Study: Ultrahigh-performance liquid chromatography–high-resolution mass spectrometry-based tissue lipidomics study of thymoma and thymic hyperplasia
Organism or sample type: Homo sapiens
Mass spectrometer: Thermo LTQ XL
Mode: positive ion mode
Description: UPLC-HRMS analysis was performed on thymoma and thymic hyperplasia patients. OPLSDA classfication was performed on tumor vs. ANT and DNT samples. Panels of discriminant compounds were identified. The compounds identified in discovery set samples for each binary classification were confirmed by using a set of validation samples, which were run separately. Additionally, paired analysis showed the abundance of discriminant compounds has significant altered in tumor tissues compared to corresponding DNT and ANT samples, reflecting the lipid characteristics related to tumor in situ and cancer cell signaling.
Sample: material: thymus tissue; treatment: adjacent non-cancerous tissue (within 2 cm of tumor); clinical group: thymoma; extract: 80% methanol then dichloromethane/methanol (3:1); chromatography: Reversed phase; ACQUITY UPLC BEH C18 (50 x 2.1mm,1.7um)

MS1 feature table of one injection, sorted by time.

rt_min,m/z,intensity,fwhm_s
0.82,284.331,3.0e4,6
0.82,424.341,2.3e4,6
0.82,548.332,2.0e4,6
0.82,228.269,1.6e4,6
0.82,562.318,1.2e4,6
0.82,368.316,1.2e4,6
0.82,398.232,1.1e4,5
0.82,312.253,8.8e3,6
0.83,247.227,5.3e4,6
0.83,324.290,3.2e4,7
0.83,384.356,2.6e4,9
0.83,287.222,2.1e4,6
0.83,304.248,1.2e4,6
0.83,130.086,1.1e4,16
0.83,429.524,9.3e3,7
0.83,789.667,9.2e3,10
0.83,337.143,8.9e3,4
0.83,546.400,7.8e3,6
0.85,316.309,4.1e4,6
0.85,311.014,3.7e4,24
0.85,576.331,3.1e4,7
0.85,444.403,2.9e4,5
0.85,546.354,1.8e4,7
0.85,531.272,1.5e4,7
0.85,371.363,1.1e4,11
0.85,172.133,9.1e3,8
0.85,353.121,8.8e3,5
0.85,688.518,8.6e3,7
0.85,369.347,8.5e3,6
0.85,504.306,8.3e3,6
0.85,528.306,7.9e3,7
0.87,177.034,8.1e4,26
0.87,286.311,4.9e4,7
0.87,506.287,3.0e4,6
0.87,480.156,3.0e4,7
0.87,600.465,1.9e4,5
0.87,556.440,1.8e4,7
0.87,644.492,1.4e4,5
0.87,485.288,1.4e4,6
0.87,392.258,1.3e4,6
0.87,322.295,1.2e4,7
0.87,523.244,1.1e4,5
0.87,443.395,9.4e3,11
0.87,507.270,8.6e3,4
0.87,524.297,8.4e3,7
0.87,366.321,7.6e3,8
0.87,492.322,7.2e3,7
0.88,400.342,5.2e4,6
0.88,399.394,4.5e4,6
0.88,384.336,1.8e4,21
0.88,312.326,1.7e4,8
0.88,463.129,1.3e4,6
0.88,581.397,1.1e4,19
0.90,426.357,4.1e4,6
0.90,625.622,3.2e4,6
0.90,468.388,3.0e4,6
0.90,116.143,2.8e4,18
0.90,512.414,2.2e4,7
0.90,423.306,1.5e4,18
0.90,658.508,1.3e4,7
0.90,384.365,9.5e3,18
0.90,654.330,9.2e3,6
0.90,295.275,9.1e3,7
0.90,384.326,9.0e3,19
0.90,674.460,8.4e3,5
0.90,390.276,8.4e3,8
0.90,702.534,7.4e3,7
0.91,278.248,7.4e4,6
0.91,352.308,6.3e4,6
0.91,326.306,2.9e4,8
0.91,424.362,2.8e4,7
0.91,570.456,2.3e4,6
0.91,614.482,1.7e4,6
0.91,199.979,1.1e4,8
0.91,457.435,1.0e4,11
0.91,344.316,9.9e3,6
0.91,530.322,8.8e3,7
0.91,228.233,8.3e3,8
0.91,675.675,7.2e3,6
0.93,374.303,4.0e4,8
0.93,380.337,2.8e4,6
0.93,299.306,1.0e4,7
0.93,518.321,9.6e3,6
0.93,308.259,8.6e3,6
0.93,443.351,7.6e3,14
0.94,232.206,4.1e4,6
0.94,526.430,2.8e4,6
0.94,534.450,2.6e4,7
0.94,268.300,2.3e4,7
0.94,508.435,1.6e4,4
0.94,490.458,1.1e4,7
0.94,309.327,9.8e3,5
0.94,436.341,8.9e3,12
0.94,446.419,8.1e3,5
0.94,447.346,7.6e3,6
0.94,548.370,7.4e3,6
0.94,583.412,7.3e3,8
0.96,336.311,6.8e4,7
0.96,256.300,5.8e4,7
0.96,254.248,5.4e4,5
0.96,482.405,3.9e4,6
0.96,427.356,2.8e4,7
0.96,445.367,2.4e4,9
0.96,533.502,1.8e4,6
0.98,312.363,5.9e4,7
0.98,485.359,4.0e4,7
0.98,292.285,3.7e4,6
0.98,438.378,3.2e4,6
0.98,384.359,2.1e4,24
0.98,275.259,1.6e4,6
0.98,199.981,1.2e4,4
0.98,338.334,1.1e4,3
0.98,328.321,1.1e4,9
0.98,461.361,1.1e4,11
0.98,122.125,7.3e3,17
0.99,480.344,4.6e4,7
0.99,394.352,3.5e4,5
0.99,533.429,1.0e4,7
0.99,650.439,8.2e3,9
1.01,302.246,7.7e4,7
1.01,364.216,3.0e4,8
1.01,263.237,1.4e4,7
1.01,351.323,1.1e4,6
1.01,318.219,1.1e4,9
1.01,583.322,9.5e3,6
1.01,348.238,7.4e3,8
1.02,526.313,4.1e4,7
1.02,350.326,3.8e4,6
1.02,554.175,2.3e4,6
1.02,384.360,1.6e4,24
1.02,510.354,1.0e4,7
1.02,470.341,7.4e3,7
1.02,628.498,7.2e3,8
1.04,232.173,4.5e4,7
1.04,314.342,3.0e4,6
1.04,382.441,2.1e4,5
1.04,376.318,1.8e4,11
1.04,456.289,1.4e4,7
1.04,280.269,1.2e4,8
1.05,284.331,5.2e4,7
1.05,617.597,3.8e4,10
1.05,399.394,2.3e4,5
1.05,667.477,2.1e4,5
1.05,270.280,1.6e4,6
1.05,198.106,1.6e4,4
1.05,482.358,1.3e4,7
1.05,689.490,1.3e4,6
1.05,711.503,1.2e4,6
1.05,280.274,9.1e3,6
1.05,733.515,8.3e3,6
1.05,306.300,8.1e3,11
1.05,584.471,7.9e3,7
1.05,356.315,7.9e3,24
1.05,294.279,7.4e3,6
1.07,428.372,2.3e4,7
1.07,496.420,1.6e4,6
1.07,103.123,1.6e4,34
1.07,645.464,1.5e4,5
1.07,408.292,1.1e4,6
1.07,898.599,1.1e4,7
1.07,540.445,1.1e4,7
1.07,755.528,9.4e3,7
1.07,920.615,8.9e3,7
1.07,488.393,8.5e3,31
1.09,535.519,8.0e4,3
1.09,170.066,2.9e4,14
1.09,382.331,2.0e4,30
1.09,623.452,1.5e4,4
1.09,374.363,1.4e4,8
1.09,452.393,1.1e4,8
1.09,854.574,1.1e4,8
1.09,601.437,9.4e3,7
1.09,876.586,9.1e3,10
1.09,269.227,8.5e3,4
1.09,653.654,8.1e3,5
1.10,810.549,9.6e3,11
1.10,579.424,8.0e3,8
1.10,372.347,7.6e3,7
1.12,511.519,4.4e4,4
1.12,568.426,3.1e4,7
1.12,273.291,1.7e4,9
1.12,411.393,1.3e4,7
1.12,408.367,1.1e4,9
1.12,832.561,9.8e3,8
1.14,356.388,9.2e3,7
1.14,583.414,7.7e3,20
1.14,551.588,7.1e3,6
1.14,597.513,7.1e3,7
1.15,462.394,9.0e3,9
1.15,639.560,8.9e3,6
1.15,404.313,8.4e3,6
1.15,788.532,8.0e3,5
1.15,410.311,7.1e3,15
1.17,665.576,4.9e4,9
1.17,327.337,2.6e4,7
1.17,631.525,2.5e4,9
1.17,320.235,1.8e4,9
1.17,429.519,9.0e3,22
1.17,410.245,8.7e3,12
1.17,693.570,7.1e3,9
